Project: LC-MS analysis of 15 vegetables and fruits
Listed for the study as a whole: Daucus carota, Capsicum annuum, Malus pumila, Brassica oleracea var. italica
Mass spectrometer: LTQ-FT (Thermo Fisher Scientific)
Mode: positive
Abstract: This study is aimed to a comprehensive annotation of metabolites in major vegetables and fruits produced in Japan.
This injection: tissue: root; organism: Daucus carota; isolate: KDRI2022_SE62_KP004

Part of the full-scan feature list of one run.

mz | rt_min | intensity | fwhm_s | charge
628.260 | 46.50 | 7.4e4 | 19 | 1
593.221 | 46.50 | 2.1e4 | 16 | 1
649.190 | 46.50 | 1.5e4 | 19 | -
633.214 | 46.50 | 1.5e4 | 19 | -
345.169 | 46.50 | 9.4e3 | 12 | -
559.182 | 46.55 | 2.0e4 | 15 | -
544.144 | 46.55 | 1.6e4 | 15 | -
786.254 | 46.55 | 1.4e4 | 24 | -
638.209 | 46.55 | 1.1e4 | 19 | -
195.088 | 46.55 | 4.5e3 | 75 | -
549.159 | 46.60 | 4.1e4 | 22 | 1
801.243 | 46.60 | 3.4e4 | 19 | -
225.148 | 46.60 | 3.1e4 | 19 | -
207.138 | 46.60 | 1.6e4 | 19 | -
566.186 | 46.60 | 1.5e4 | 15 | -
591.168 | 46.60 | 1.4e4 | 23 | -
387.107 | 46.65 | 1.8e4 | 12 | -
527.240 | 46.65 | 1.1e4 | 16 | -
567.170 | 46.70 | 4.8e4 | 23 | 1
584.262 | 46.70 | 2.9e4 | 19 | -
584.198 | 46.70 | 1.9e4 | 31 | -
429.140 | 46.70 | 9.5e3 | 13 | -
333.300 | 46.70 | 6.0e3 | 109 | -
219.076 | 46.70 | 4.3e3 | 20 | -
537.124 | 46.76 | 6.1e4 | 20 | 1
662.116 | 46.76 | 9.1e3 | 20 | -
495.089 | 46.82 | 7.8e4 | 21 | 1
935.241 | 46.82 | 5.2e4 | 18 | -
743.202 | 46.82 | 1.6e4 | 128 | -
847.070 | 46.82 | 1.0e4 | 14 | -
959.674 | 46.82 | 9.4e3 | 85 | -
562.952 | 46.82 | 8.0e3 | 41 | -
367.050 | 46.82 | 6.8e3 | 17 | -
611.604 | 46.82 | 6.0e3 | 17 | -
209.081 | 46.88 | 5.9e4 | 22 | 1
474.160 | 46.88 | 2.7e4 | 19 | -
488.176 | 46.88 | 2.7e4 | 22 | -
538.063 | 46.88 | 2.7e4 | 22 | -
951.213 | 46.88 | 2.5e4 | 14 | 1
465.100 | 46.88 | 2.0e4 | 22 | -
